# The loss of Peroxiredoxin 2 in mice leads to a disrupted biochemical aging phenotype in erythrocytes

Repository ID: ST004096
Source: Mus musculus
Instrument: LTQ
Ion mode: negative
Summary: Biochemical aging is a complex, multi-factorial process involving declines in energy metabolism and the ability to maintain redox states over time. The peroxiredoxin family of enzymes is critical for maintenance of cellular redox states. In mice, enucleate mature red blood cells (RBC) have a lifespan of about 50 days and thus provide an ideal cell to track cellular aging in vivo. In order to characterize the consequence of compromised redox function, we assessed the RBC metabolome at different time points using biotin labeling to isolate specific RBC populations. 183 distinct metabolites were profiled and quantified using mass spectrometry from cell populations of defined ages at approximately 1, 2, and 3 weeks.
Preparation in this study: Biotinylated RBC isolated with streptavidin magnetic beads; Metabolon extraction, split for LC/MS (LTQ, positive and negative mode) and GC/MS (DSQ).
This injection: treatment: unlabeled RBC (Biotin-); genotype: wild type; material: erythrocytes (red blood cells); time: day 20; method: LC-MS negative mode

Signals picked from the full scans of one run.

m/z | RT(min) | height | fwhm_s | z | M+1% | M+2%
626.7 | 4.61 | 1.6e3 | 2 | - | - | -
402.9 | 4.61 | 1.4e3 | 7 | - | - | -
564.9 | 4.61 | 1.3e3 | 2 | - | - | -
250.3 | 4.61 | 4.9e3 | 2 | - | - | -
325.4 | 4.61 | 2.8e3 | 6 | - | - | -
462.6 | 4.61 | 2.7e3 | 8 | - | - | -
343.0 | 4.61 | 2.5e3 | 9 | - | - | -
612.5 | 4.61 | 2.0e3 | 5 | - | - | -
542.8 | 4.61 | 2.0e3 | 5 | - | - | -
434.1 | 4.61 | 1.9e3 | 3 | - | - | -
291.2 | 4.61 | 1.7e3 | 6 | - | - | -
435.1 | 4.61 | 1.5e3 | 7 | - | - | -
329.4 | 4.62 | 3.0e3 | 14 | - | - | -
399.3 | 4.62 | 2.9e3 | 6 | - | - | -
384.5 | 4.62 | 2.6e3 | 9 | - | - | -
372.1 | 4.62 | 2.5e3 | 3 | - | - | -
435.4 | 4.62 | 2.1e3 | 3 | - | - | -
500.6 | 4.62 | 1.7e3 | 6 | - | - | -
859.0 | 4.62 | 1.7e3 | 4 | - | - | -
458.6 | 4.62 | 1.6e3 | 2 | - | - | -
302.4 | 4.62 | 1.5e3 | 4 | - | - | -
394.1 | 4.62 | 1.4e3 | 4 | - | - | -
421.6 | 4.62 | 1.4e3 | 4 | - | - | -
397.3 | 4.62 | 1.4e3 | 8 | - | - | -
242.3 | 4.63 | 4.3e3 | 19 | - | - | -
539.6 | 4.63 | 2.3e3 | 4 | - | - | -
456.7 | 4.63 | 1.7e3 | 3 | - | - | -
615.8 | 4.63 | 1.7e3 | 9 | - | - | -
860.0 | 4.63 | 1.7e3 | 2 | - | - | -
408.7 | 4.63 | 1.6e3 | 8 | - | - | -
524.0 | 4.64 | 2.5e3 | 2 | - | - | -
296.3 | 4.64 | 2.3e3 | 11 | - | - | -
472.9 | 4.64 | 1.8e3 | 2 | - | - | -
322.6 | 4.64 | 1.6e3 | 4 | - | - | -
741.2 | 4.64 | 1.5e3 | 2 | - | - | -
843.5 | 4.64 | 1.3e3 | 3 | - | - | -
265.3 | 4.64 | 3.7e3 | 4 | - | - | -
338.5 | 4.64 | 3.1e3 | 3 | - | - | -
142.2 | 4.64 | 2.7e3 | 4 | - | - | -
300.7 | 4.64 | 2.7e3 | 3 | - | - | -
428.1 | 4.64 | 1.8e3 | 2 | - | - | -
386.7 | 4.64 | 1.7e3 | 5 | - | - | -
511.5 | 4.64 | 1.6e3 | 4 | - | - | -
522.9 | 4.64 | 1.6e3 | 4 | - | - | -
379.3 | 4.64 | 1.5e3 | 4 | - | - | -
377.0 | 4.65 | 6.9e3 | 3 | - | - | -
328.6 | 4.65 | 4.4e3 | 11 | - | - | -
314.6 | 4.65 | 4.1e3 | 5 | - | - | -
354.5 | 4.65 | 2.9e3 | 6 | - | - | -
419.5 | 4.65 | 2.3e3 | 2 | - | - | -
518.6 | 4.65 | 2.2e3 | 6 | - | - | -
482.3 | 4.65 | 2.0e3 | 6 | - | - | -
832.7 | 4.65 | 1.7e3 | 3 | - | - | -
313.5 | 4.65 | 1.6e3 | 3 | - | - | -
564.4 | 4.65 | 1.6e3 | 2 | - | - | -
672.2 | 4.65 | 1.6e3 | 9 | - | - | -
466.4 | 4.65 | 1.6e3 | 3 | - | - | -
498.5 | 4.65 | 1.5e3 | 6 | - | - | -
460.1 | 4.65 | 1.5e3 | 4 | - | - | -
638.4 | 4.65 | 1.5e3 | 4 | - | - | -
457.8 | 4.65 | 1.5e3 | 4 | - | - | -
736.3 | 4.65 | 1.5e3 | 5 | - | - | -
488.4 | 4.65 | 1.4e3 | 4 | - | - | -
266.4 | 4.66 | 6.9e3 | 5 | - | - | -
373.7 | 4.66 | 2.0e3 | 4 | - | - | -
496.7 | 4.66 | 1.9e3 | 3 | - | - | -
683.6 | 4.66 | 1.5e3 | 3 | - | - | -
431.8 | 4.66 | 1.5e3 | 7 | - | - | -
387.5 | 4.67 | 1.9e3 | 10 | - | - | -
504.7 | 4.67 | 1.8e3 | 5 | - | - | -
562.3 | 4.67 | 1.4e3 | 6 | - | - | -
754.6 | 4.67 | 1.3e3 | 6 | - | - | -
363.5 | 4.67 | 2.4e3 | 3 | - | - | -
592.1 | 4.67 | 2.1e3 | 3 | - | - | -
555.5 | 4.67 | 1.5e3 | 2 | - | - | -
386.3 | 4.67 | 1.4e3 | 14 | - | - | -
589.7 | 4.67 | 1.4e3 | 3 | - | - | -
548.9 | 4.67 | 1.4e3 | 3 | - | - | -
288.9 | 4.68 | 1.1e4 | 2 | 1 | 17 | -
418.4 | 4.68 | 4.6e3 | 28 | - | - | -
502.3 | 4.68 | 2.5e3 | 14 | - | - | -
413.7 | 4.68 | 2.4e3 | 7 | - | - | -
434.6 | 4.68 | 2.1e3 | 11 | - | - | -
661.8 | 4.68 | 2.1e3 | 3 | - | - | -
492.3 | 4.68 | 2.1e3 | 7 | - | - | -
445.0 | 4.68 | 1.9e3 | 4 | - | - | -
581.5 | 4.68 | 1.9e3 | 2 | - | - | -
482.8 | 4.68 | 1.9e3 | 8 | - | - | -
580.3 | 4.68 | 1.7e3 | 6 | - | - | -
490.9 | 4.68 | 1.7e3 | 8 | - | - | -
304.0 | 4.68 | 1.7e3 | 7 | - | - | -
769.3 | 4.68 | 1.6e3 | 6 | - | - | -
645.3 | 4.68 | 1.6e3 | 4 | - | - | -
420.5 | 4.68 | 1.5e3 | 5 | - | - | -
366.6 | 4.69 | 2.3e3 | 11 | - | - | -
477.8 | 4.69 | 2.1e3 | 3 | - | - | -
672.9 | 4.69 | 1.9e3 | 3 | - | - | -
273.4 | 4.69 | 1.8e3 | 4 | - | - | -
323.0 | 4.69 | 1.8e3 | 4 | - | - | -
448.9 | 4.69 | 1.7e3 | 4 | - | - | -
692.8 | 4.69 | 1.7e3 | 4 | - | - | -
623.7 | 4.69 | 1.7e3 | 9 | - | - | -
321.7 | 4.69 | 1.5e3 | 3 | - | - | -
556.5 | 4.69 | 1.3e3 | 4 | - | - | -
440.0 | 4.70 | 3.2e3 | 1 | - | - | -
286.6 | 4.70 | 3.0e3 | 9 | - | - | -
371.2 | 4.70 | 2.4e3 | 4 | - | - | -
324.4 | 4.70 | 1.9e3 | 4 | - | - | -
775.9 | 4.70 | 1.6e3 | 2 | - | - | -
493.2 | 4.70 | 1.5e3 | 8 | - | - | -
598.5 | 4.70 | 1.4e3 | 7 | - | - | -
335.6 | 4.70 | 1.4e3 | 5 | - | - | -
425.4 | 4.70 | 1.4e3 | 3 | - | - | -
605.7 | 4.70 | 1.3e3 | 3 | - | - | -
566.2 | 4.70 | 1.3e3 | 6 | - | - | -
719.2 | 4.70 | 1.3e3 | 4 | - | - | -
524.1 | 4.70 | 9.1e3 | 2 | 1 | 38 | 15
330.7 | 4.70 | 7.8e3 | 4 | - | - | -
268.6 | 4.70 | 4.5e3 | 5 | - | - | -
593.3 | 4.70 | 2.7e3 | 5 | - | - | -
546.3 | 4.70 | 2.5e3 | 6 | - | - | -
325.0 | 4.70 | 2.4e3 | 4 | - | - | -
246.1 | 4.70 | 2.0e3 | 4 | - | - | -
308.5 | 4.70 | 1.9e3 | 5 | - | - | -
504.3 | 4.70 | 1.9e3 | 2 | - | - | -
336.9 | 4.70 | 1.6e3 | 2 | - | - | -
408.9 | 4.70 | 1.6e3 | 5 | - | - | -
540.1 | 4.70 | 1.5e3 | 3 | - | - | -
745.6 | 4.70 | 1.3e3 | 3 | - | - | -
217.1 | 4.71 | 2.9e3 | 6 | - | - | -
303.2 | 4.71 | 2.4e3 | 4 | - | - | -
594.2 | 4.71 | 2.3e3 | 5 | 1 | 42 | -
378.5 | 4.71 | 2.2e3 | 8 | - | - | -
435.8 | 4.72 | 3.3e3 | 3 | - | - | -
417.7 | 4.72 | 3.3e3 | 8 | - | - | -
424.6 | 4.72 | 2.3e3 | 3 | - | - | -
542.1 | 4.72 | 2.3e3 | 4 | - | - | -
429.7 | 4.72 | 2.1e3 | 11 | - | - | -
443.9 | 4.72 | 1.9e3 | 5 | - | - | -
456.7 | 4.72 | 1.7e3 | 4 | - | - | -
447.7 | 4.72 | 1.7e3 | 3 | - | - | -
536.3 | 4.72 | 1.6e3 | 7 | - | - | -
450.6 | 4.72 | 1.6e3 | 3 | - | - | -
489.2 | 4.72 | 1.5e3 | 6 | - | - | -
192.1 | 4.73 | 4.1e3 | 3 | - | - | -
436.7 | 4.73 | 3.2e3 | 4 | - | - | -
794.3 | 4.73 | 2.2e3 | 6 | - | - | -
344.5 | 4.73 | 1.9e3 | 6 | - | - | -
584.0 | 4.73 | 1.7e3 | 6 | 1 | 40 | -
391.9 | 4.73 | 1.5e3 | 3 | - | - | -
271.2 | 4.73 | 5.5e3 | 4 | - | - | -
592.0 | 4.73 | 2.3e3 | 5 | - | - | -
477.4 | 4.73 | 2.3e3 | 2 | - | - | -
423.4 | 4.73 | 1.7e3 | 2 | - | - | -
590.8 | 4.73 | 1.6e3 | 4 | - | - | -
455.2 | 4.73 | 1.6e3 | 3 | - | - | -
351.4 | 4.73 | 1.6e3 | 5 | - | - | -
659.0 | 4.73 | 1.4e3 | 4 | - | - | -
588.7 | 4.73 | 1.4e3 | 5 | - | - | -
620.3 | 4.73 | 1.3e3 | 3 | - | - | -
484.5 | 4.74 | 3.3e3 | 5 | - | - | -
392.8 | 4.74 | 2.4e3 | 9 | - | - | -
502.0 | 4.74 | 2.4e3 | 7 | - | - | -
459.6 | 4.74 | 2.4e3 | 1 | - | - | -
367.6 | 4.74 | 2.3e3 | 7 | - | - | -
408.2 | 4.74 | 2.0e3 | 5 | - | - | -
439.9 | 4.74 | 1.9e3 | 5 | - | - | -
385.5 | 4.74 | 1.9e3 | 3 | - | - | -
474.2 | 4.74 | 1.8e3 | 3 | - | - | -
344.0 | 4.74 | 1.8e3 | 10 | - | - | -
339.0 | 4.74 | 1.7e3 | 4 | - | - | -
657.4 | 4.74 | 1.7e3 | 4 | - | - | -
642.0 | 4.74 | 1.7e3 | 2 | - | - | -
699.5 | 4.74 | 1.6e3 | 4 | - | - | -
574.7 | 4.74 | 1.4e3 | 5 | - | - | -
650.1 | 4.74 | 1.4e3 | 6 | - | - | -
356.3 | 4.75 | 4.6e3 | 2 | - | - | -
500.7 | 4.75 | 3.2e3 | 7 | - | - | -
288.1 | 4.75 | 3.1e3 | 3 | - | - | -
378.9 | 4.75 | 2.1e3 | 2 | - | - | -
480.5 | 4.75 | 1.9e3 | 2 | - | - | -
419.5 | 4.75 | 1.9e3 | 6 | - | - | -
369.4 | 4.75 | 1.6e3 | 8 | - | - | -
449.6 | 4.75 | 1.6e3 | 3 | - | - | -
437.8 | 4.75 | 1.5e3 | 4 | - | - | -
457.6 | 4.75 | 1.4e3 | 4 | - | - | -
389.3 | 4.75 | 1.4e3 | 7 | - | - | -
372.2 | 4.76 | 3.3e3 | 3 | - | - | -
415.3 | 4.76 | 2.5e3 | 3 | - | - | -
538.6 | 4.76 | 1.9e3 | 7 | 1 | 44 | -
416.6 | 4.76 | 1.9e3 | 4 | - | - | -
481.2 | 4.76 | 1.9e3 | 4 | - | - | -
466.6 | 4.76 | 1.8e3 | 6 | - | - | -
358.2 | 4.76 | 1.6e3 | 13 | - | - | -
382.6 | 4.76 | 1.5e3 | 5 | - | - | -
554.1 | 4.76 | 1.4e3 | 4 | - | - | -
791.1 | 4.76 | 1.4e3 | 3 | - | - | -
493.8 | 4.76 | 1.4e3 | 5 | - | - | -
266.4 | 4.76 | 5.2e3 | 3 | - | - | -
328.4 | 4.76 | 2.9e3 | 3 | - | - | -
